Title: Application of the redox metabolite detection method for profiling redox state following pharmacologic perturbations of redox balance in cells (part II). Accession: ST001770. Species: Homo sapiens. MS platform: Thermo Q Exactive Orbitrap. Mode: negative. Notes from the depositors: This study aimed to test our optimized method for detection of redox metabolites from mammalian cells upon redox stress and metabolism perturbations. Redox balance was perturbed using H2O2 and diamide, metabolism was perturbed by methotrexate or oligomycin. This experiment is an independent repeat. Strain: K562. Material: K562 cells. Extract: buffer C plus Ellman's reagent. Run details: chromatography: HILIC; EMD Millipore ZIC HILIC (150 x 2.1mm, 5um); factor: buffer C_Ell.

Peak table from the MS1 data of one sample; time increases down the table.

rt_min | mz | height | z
10.47 | 337.042 | 6.0e4 | -
10.47 | 154.015 | 6.0e4 | -
10.50 | 140.012 | 2.7e5 | -
10.50 | 260.089 | 8.8e4 | -
10.50 | 288.918 | 7.5e4 | -
10.50 | 266.088 | 7.5e4 | -
10.50 | 399.043 | 6.8e4 | -
10.54 | 425.039 | 4.8e5 | 1
10.54 | 409.044 | 4.4e5 | 1
10.54 | 407.028 | 4.2e5 | 1
10.54 | 391.033 | 2.5e5 | 1
10.54 | 239.035 | 2.5e5 | -
10.54 | 437.035 | 2.3e5 | -
10.54 | 427.055 | 2.0e5 | -
10.54 | 303.049 | 2.0e5 | 1
10.54 | 310.979 | 1.5e5 | 1
10.54 | 424.042 | 1.2e5 | -
10.54 | 408.048 | 1.2e5 | -
10.54 | 248.978 | 1.1e5 | -
10.54 | 408.956 | 9.9e4 | -
10.54 | 326.974 | 9.0e4 | -
10.54 | 230.968 | 8.1e4 | -
10.54 | 440.999 | 7.6e4 | -
10.54 | 422.027 | 7.0e4 | -
10.54 | 348.972 | 6.8e4 | -
10.54 | 330.953 | 6.4e4 | -
10.56 | 423.023 | 1.6e5 | 1
10.56 | 336.888 | 1.2e5 | -
10.56 | 459.032 | 1.1e5 | -
10.56 | 446.948 | 9.6e4 | -
10.56 | 406.033 | 9.2e4 | -
10.56 | 525.943 | 6.7e4 | -
10.56 | 520.965 | 6.4e4 | -
10.57 | 307.008 | 4.0e5 | -
10.57 | 228.028 | 2.6e5 | -
10.57 | 453.994 | 2.2e5 | 1
10.57 | 112.988 | 2.0e5 | -
10.57 | 280.036 | 1.9e5 | -
10.57 | 194.997 | 1.1e5 | -
10.57 | 424.966 | 1.1e5 | -
10.57 | 143.072 | 9.4e4 | -
10.57 | 544.926 | 8.2e4 | -
10.57 | 489.042 | 7.4e4 | -
10.57 | 245.007 | 7.3e4 | -
10.57 | 214.883 | 6.1e4 | -
10.59 | 322.045 | 7.2e4 | -
10.59 | 448.912 | 6.3e4 | -
10.61 | 288.997 | 7.7e5 | 1
10.61 | 343.949 | 7.4e5 | 1
10.61 | 532.843 | 3.0e5 | -
10.61 | 534.805 | 2.8e5 | -
10.61 | 475.990 | 2.7e5 | -
10.61 | 412.871 | 2.6e5 | 1
10.61 | 434.865 | 2.4e5 | -
10.61 | 526.824 | 2.1e5 | -
10.61 | 103.004 | 2.1e5 | -
10.61 | 630.822 | 1.9e5 | -
10.61 | 436.829 | 1.9e5 | -
10.61 | 624.804 | 1.8e5 | -
10.61 | 502.952 | 1.7e5 | 1
10.61 | 308.006 | 1.7e5 | -
10.61 | 294.928 | 1.6e5 | -
10.61 | 405.983 | 1.6e5 | -
10.61 | 250.972 | 1.4e5 | -
10.61 | 573.968 | 1.1e5 | -
10.61 | 416.852 | 1.1e5 | -
10.61 | 205.160 | 1.0e5 | -
10.61 | 428.847 | 1.0e5 | -
10.61 | 219.063 | 8.8e4 | -
10.61 | 473.081 | 8.5e4 | 1
10.61 | 196.895 | 8.4e4 | -
10.61 | 296.895 | 8.4e4 | -
10.61 | 632.785 | 8.0e4 | -
10.61 | 330.871 | 7.5e4 | -
10.61 | 698.909 | 7.0e4 | -
10.61 | 378.014 | 6.9e4 | -
10.61 | 118.041 | 6.5e4 | -
10.61 | 173.082 | 5.9e4 | -
10.63 | 510.861 | 2.8e5 | -
10.63 | 586.856 | 9.7e4 | -
10.63 | 608.838 | 7.7e4 | -
10.63 | 654.767 | 6.0e4 | -
10.65 | 105.019 | 1.0e6 | -
10.65 | 390.901 | 7.4e5 | -
10.65 | 174.947 | 3.8e5 | -
10.65 | 488.878 | 2.3e5 | -
10.65 | 118.952 | 2.1e5 | -
10.65 | 304.992 | 1.3e5 | -
10.65 | 476.959 | 1.2e5 | -
10.65 | 137.941 | 1.1e5 | -
10.65 | 136.962 | 7.8e4 | -
10.65 | 378.982 | 7.5e4 | -
10.65 | 236.037 | 7.1e4 | -
10.65 | 595.950 | 7.0e4 | -
10.65 | 316.910 | 6.5e4 | -
10.65 | 137.987 | 6.5e4 | -
10.65 | 550.995 | 6.2e4 | -
10.67 | 478.922 | 9.8e4 | -
10.68 | 610.803 | 3.8e5 | -
10.68 | 198.918 | 3.5e5 | -
10.68 | 178.940 | 3.1e5 | -
10.68 | 96.973 | 3.0e5 | -
10.68 | 96.966 | 2.7e5 | -
10.68 | 96.972 | 2.3e5 | -
10.68 | 415.846 | 1.4e5 | -
10.68 | 401.016 | 1.4e5 | -
10.68 | 514.825 | 1.3e5 | -
10.68 | 574.937 | 1.1e5 | -
10.68 | 326.005 | 9.7e4 | -
10.68 | 241.012 | 9.4e4 | -
10.68 | 177.092 | 9.1e4 | -
10.68 | 254.698 | 8.2e4 | -
10.68 | 224.083 | 7.9e4 | -
10.68 | 96.995 | 7.6e4 | -
10.68 | 330.880 | 7.4e4 | -
10.68 | 556.789 | 7.2e4 | -
10.68 | 414.886 | 7.1e4 | -
10.68 | 226.018 | 6.8e4 | -
10.68 | 316.870 | 6.4e4 | -
10.72 | 196.951 | 5.4e5 | -
10.72 | 230.991 | 2.7e5 | -
10.72 | 308.058 | 2.0e5 | -
10.72 | 246.073 | 1.9e5 | -
10.72 | 398.887 | 1.8e5 | -
10.72 | 276.980 | 7.3e4 | -
10.72 | 302.534 | 6.6e4 | -
10.72 | 648.975 | 6.2e4 | -
10.74 | 319.037 | 3.4e5 | -
10.74 | 252.973 | 1.4e5 | -
10.75 | 194.937 | 2.8e5 | -
10.75 | 492.943 | 2.3e5 | -
10.75 | 409.146 | 2.2e5 | 1
10.75 | 364.945 | 1.4e5 | -
10.75 | 318.015 | 1.1e5 | -
10.75 | 350.042 | 8.9e4 | -
10.75 | 187.098 | 8.0e4 | -
10.75 | 366.069 | 7.0e4 | -
10.75 | 404.058 | 6.9e4 | -
10.75 | 166.044 | 6.9e4 | -
10.75 | 397.891 | 6.8e4 | -
10.75 | 225.062 | 6.7e4 | -
10.77 | 274.025 | 6.9e5 | -
10.77 | 238.012 | 5.6e5 | -
10.77 | 349.023 | 4.7e5 | 1
10.77 | 319.012 | 3.5e5 | -
10.77 | 387.118 | 1.4e5 | -
10.79 | 71.014 | 8.9e5 | -
10.79 | 133.020 | 7.4e5 | -
10.79 | 290.982 | 5.8e5 | -
10.79 | 133.021 | 3.1e5 | -
10.79 | 335.990 | 3.0e5 | -
10.79 | 72.993 | 2.9e5 | -
10.79 | 421.227 | 2.9e5 | -
10.79 | 361.018 | 2.2e5 | -
10.79 | 338.989 | 2.1e5 | -
10.79 | 351.038 | 1.9e5 | -
10.79 | 423.162 | 1.8e5 | -
10.79 | 333.028 | 1.8e5 | -
10.79 | 168.082 | 1.5e5 | -
10.79 | 226.012 | 1.5e5 | -
10.79 | 837.873 | 1.4e5 | -
10.79 | 238.977 | 1.3e5 | -
10.79 | 133.055 | 1.3e5 | -
10.79 | 133.023 | 1.3e5 | -
10.79 | 314.993 | 1.3e5 | -
10.79 | 429.021 | 1.2e5 | -
10.79 | 437.178 | 1.1e5 | -
10.79 | 308.992 | 1.1e5 | -
10.79 | 382.551 | 1.1e5 | -
10.79 | 119.017 | 1.1e5 | -
10.79 | 398.957 | 1.1e5 | -
10.79 | 379.029 | 1.0e5 | -
10.79 | 348.026 | 9.8e4 | -
10.79 | 358.126 | 8.9e4 | -
10.79 | 239.077 | 8.8e4 | -
10.79 | 347.003 | 8.2e4 | -
10.79 | 312.978 | 7.9e4 | -
10.79 | 519.205 | 7.6e4 | -
10.79 | 361.453 | 7.3e4 | -
10.79 | 464.045 | 6.5e4 | -
10.79 | 496.933 | 6.3e4 | -
10.79 | 296.983 | 6.2e4 | -
10.79 | 393.013 | 6.2e4 | -
10.79 | 366.998 | 6.1e4 | -
10.81 | 370.979 | 1.3e5 | -
10.81 | 365.054 | 1.1e5 | -
10.83 | 273.002 | 6.4e5 | -
10.83 | 125.025 | 6.1e5 | -
10.83 | 177.004 | 5.9e5 | -
10.83 | 133.019 | 5.6e5 | -
10.83 | 723.915 | 5.3e5 | 1
10.83 | 299.015 | 5.0e5 | 1
10.83 | 359.120 | 4.0e5 | 1
10.83 | 141.019 | 3.5e5 | -
10.83 | 135.945 | 3.5e5 | -
10.83 | 325.185 | 3.2e5 | -
10.83 | 235.014 | 2.8e5 | -
10.83 | 377.013 | 2.8e5 | -
10.83 | 96.960 | 2.7e5 | -
10.83 | 174.017 | 2.5e5 | -
10.83 | 159.030 | 2.3e5 | -
10.83 | 290.037 | 2.3e5 | -
10.83 | 285.997 | 2.0e5 | -
10.83 | 353.507 | 2.0e5 | 2
10.83 | 397.080 | 2.0e5 | 1
10.83 | 101.061 | 2.0e5 | -
10.83 | 152.927 | 1.9e5 | -
10.83 | 403.556 | 1.8e5 | -
10.83 | 627.936 | 1.7e5 | -
10.83 | 285.019 | 1.5e5 | -
10.83 | 193.036 | 1.5e5 | -
10.83 | 264.952 | 1.4e5 | -
10.83 | 454.977 | 1.3e5 | -
10.83 | 314.980 | 1.3e5 | -
10.83 | 313.463 | 1.3e5 | -
10.83 | 745.901 | 1.2e5 | -
10.83 | 210.034 | 1.0e5 | -
10.83 | 320.067 | 1.0e5 | -
10.83 | 297.153 | 9.9e4 | -
10.83 | 385.063 | 9.1e4 | -
10.83 | 143.035 | 8.3e4 | -
10.83 | 636.932 | 8.0e4 | -
10.83 | 412.957 | 7.3e4 | -
10.83 | 471.046 | 7.0e4 | -
10.83 | 566.961 | 6.6e4 | -
10.83 | 236.041 | 6.4e4 | -
10.85 | 312.464 | 5.1e5 | 2
10.85 | 254.913 | 4.2e5 | -
10.85 | 321.064 | 2.9e5 | 1
10.85 | 641.915 | 2.7e5 | -
10.85 | 395.064 | 2.2e5 | 1
10.85 | 345.023 | 1.4e5 | -
10.86 | 387.011 | 8.8e5 | 1
10.86 | 445.054 | 6.6e5 | 1
10.86 | 708.026 | 5.4e5 | 1
10.86 | 334.880 | 5.0e5 | -
10.86 | 311.169 | 3.6e5 | 1
10.86 | 342.523 | 3.6e5 | -
10.86 | 201.038 | 3.5e5 | -
10.86 | 252.491 | 2.9e5 | -
10.86 | 739.893 | 2.3e5 | -
10.86 | 236.903 | 2.2e5 | -
10.86 | 271.464 | 1.8e5 | -
10.86 | 177.041 | 1.7e5 | -
10.86 | 155.000 | 1.5e5 | -
10.86 | 351.057 | 1.4e5 | -
10.86 | 137.987 | 1.2e5 | -
10.86 | 565.963 | 1.2e5 | 2
10.86 | 130.023 | 1.2e5 | -
10.86 | 576.951 | 1.2e5 | 1
10.86 | 379.070 | 1.1e5 | -
10.86 | 682.918 | 1.1e5 | -
10.86 | 265.148 | 1.1e5 | -
10.86 | 437.034 | 1.1e5 | -
10.86 | 647.920 | 9.7e4 | 1
10.86 | 394.068 | 9.4e4 | -
10.86 | 410.485 | 8.9e4 | -
10.86 | 270.986 | 8.8e4 | -
10.86 | 118.999 | 8.8e4 | -
10.86 | 422.231 | 8.7e4 | -
10.86 | 549.062 | 8.3e4 | -
10.86 | 519.052 | 8.3e4 | -
10.86 | 409.044 | 8.1e4 | -
10.86 | 278.052 | 7.9e4 | -
10.86 | 370.935 | 7.5e4 | -
10.86 | 435.055 | 7.4e4 | -
10.86 | 645.923 | 7.0e4 | -
10.86 | 317.033 | 6.9e4 | -
10.86 | 333.019 | 6.8e4 | -
10.86 | 424.165 | 6.8e4 | -
10.86 | 341.073 | 6.7e4 | -
10.86 | 674.929 | 6.3e4 | 2
10.86 | 320.453 | 6.0e4 | -
10.86 | 690.906 | 6.0e4 | -
10.86 | 475.029 | 5.9e4 | -
10.88 | 603.967 | 5.7e5 | 1
10.90 | 625.938 | 9.1e5 | 1
10.90 | 516.973 | 6.7e5 | 2
10.90 | 264.474 | 4.6e5 | 2
10.90 | 506.027 | 4.5e5 | -
10.90 | 392.904 | 2.7e5 | 1
10.90 | 170.997 | 2.5e5 | -
10.90 | 524.962 | 2.0e5 | -
10.90 | 339.200 | 1.6e5 | -
10.90 | 185.112 | 1.6e5 | -
10.90 | 561.948 | 1.6e5 | -
10.90 | 417.007 | 1.2e5 | -
10.90 | 126.499 | 1.1e5 | -
10.90 | 633.930 | 1.0e5 | -
10.90 | 219.036 | 8.7e4 | -
10.90 | 291.038 | 8.5e4 | -
10.90 | 278.952 | 8.5e4 | -
10.90 | 230.997 | 8.0e4 | -
10.90 | 506.049 | 7.7e4 | -
10.90 | 689.059 | 7.6e4 | -
10.90 | 309.047 | 7.5e4 | -
10.90 | 326.188 | 7.1e4 | -
10.90 | 396.084 | 6.9e4 | -
10.90 | 239.140 | 6.6e4 | -
10.90 | 523.998 | 6.0e4 | -
10.90 | 656.890 | 6.0e4 | -
10.92 | 346.056 | 2.2e5 | -
10.92 | 505.938 | 1.1e5 | -
10.93 | 261.007 | 8.8e5 | 1
10.93 | 529.956 | 7.0e5 | 1
10.93 | 134.047 | 6.2e5 | -
10.93 | 90.971 | 3.9e5 | -
10.93 | 543.935 | 3.5e5 | 1
10.93 | 505.957 | 2.6e5 | -
10.93 | 112.988 | 2.0e5 | -
10.93 | 467.045 | 1.8e5 | -
10.93 | 558.913 | 1.4e5 | 1
10.93 | 196.895 | 1.3e5 | -
10.93 | 573.951 | 1.0e5 | 2
10.93 | 119.035 | 8.6e4 | -
10.93 | 129.039 | 7.6e4 | -
10.93 | 505.928 | 6.5e4 | -
10.93 | 213.186 | 6.2e4 | -
10.93 | 321.047 | 6.1e4 | -
10.93 | 298.034 | 6.1e4 | -
10.95 | 535.037 | 7.6e5 | 1
10.95 | 500.972 | 6.3e4 | -
10.97 | 625.949 | 4.8e5 | -
10.97 | 545.968 | 3.0e5 | 1
10.97 | 203.068 | 2.4e5 | -
10.97 | 497.055 | 2.2e5 | 1
10.97 | 469.030 | 1.1e5 | -
10.97 | 519.190 | 1.0e5 | -
10.97 | 149.009 | 8.0e4 | -
10.97 | 285.050 | 7.4e4 | -
10.97 | 280.014 | 6.5e4 | -
10.99 | 629.251 | 1.0e5 | -
10.99 | 391.033 | 9.2e4 | -
11.01 | 182.997 | 2.3e5 | -
11.01 | 226.996 | 1.6e5 | -
11.01 | 157.087 | 1.1e5 | -
11.01 | 533.206 | 1.0e5 | -
11.01 | 273.025 | 1.0e5 | -
11.01 | 549.939 | 7.7e4 | -
11.01 | 335.158 | 7.3e4 | -
11.03 | 565.085 | 7.5e4 | -
11.04 | 80.965 | 2.5e5 | -
11.04 | 425.040 | 2.2e5 | -
11.04 | 304.982 | 2.2e5 | 1
11.04 | 135.034 | 2.0e5 | -
11.04 | 546.503 | 1.6e5 | 2
11.04 | 155.000 | 9.6e4 | -
11.04 | 174.041 | 8.5e4 | -
11.04 | 365.085 | 7.7e4 | -
11.04 | 453.021 | 7.6e4 | -
11.04 | 346.948 | 6.7e4 | -
11.04 | 424.042 | 6.6e4 | -
11.06 | 272.000 | 2.1e5 | -
11.08 | 438.983 | 5.7e5 | 1
11.08 | 152.986 | 4.9e5 | -
11.08 | 407.028 | 2.0e5 | -
11.08 | 456.993 | 1.6e5 | -
11.08 | 235.171 | 1.2e5 | -
11.08 | 197.977 | 9.7e4 | -
11.08 | 95.980 | 8.7e4 | -
11.08 | 348.026 | 8.5e4 | -
11.08 | 440.999 | 7.9e4 | -
11.08 | 122.025 | 7.3e4 | -
11.08 | 135.071 | 6.9e4 | -
11.10 | 415.037 | 3.5e5 | 1
11.10 | 536.959 | 2.3e5 | 1
11.11 | 587.032 | 2.6e5 | 1
11.11 | 308.978 | 2.2e5 | -
11.11 | 157.012 | 1.6e5 | -
11.11 | 782.989 | 1.5e5 | -
11.11 | 565.012 | 1.1e5 | -
11.11 | 241.218 | 1.0e5 | -
11.11 | 207.005 | 8.8e4 | -
11.11 | 207.025 | 7.9e4 | -
11.11 | 795.056 | 7.5e4 | -
11.11 | 323.029 | 6.0e4 | -
11.13 | 289.116 | 7.5e5 | 1
11.13 | 685.011 | 4.3e5 | 1
11.13 | 326.974 | 2.6e5 | 1
11.13 | 328.938 | 1.2e5 | -
11.15 | 228.997 | 2.4e5 | -
11.15 | 112.988 | 1.9e5 | -
11.15 | 135.024 | 1.7e5 | -
11.15 | 387.093 | 1.1e5 | -
11.15 | 197.996 | 9.9e4 | -
11.15 | 437.019 | 9.7e4 | -
11.15 | 83.014 | 7.8e4 | -
11.15 | 111.020 | 7.6e4 | -
11.15 | 348.956 | 6.8e4 | -
11.15 | 309.507 | 6.2e4 | -
11.15 | 100.040 | 5.9e4 | -
11.17 | 362.052 | 1.2e5 | -
11.19 | 94.981 | 1.0e6 | -
11.19 | 189.052 | 5.5e5 | 1
11.19 | 536.069 | 2.6e5 | 1
11.19 | 742.072 | 1.9e5 | -
11.19 | 527.066 | 1.6e5 | 1
11.19 | 424.951 | 5.9e4 | -
11.19 | 124.007 | 5.9e4 | -
11.21 | 417.022 | 1.1e5 | -
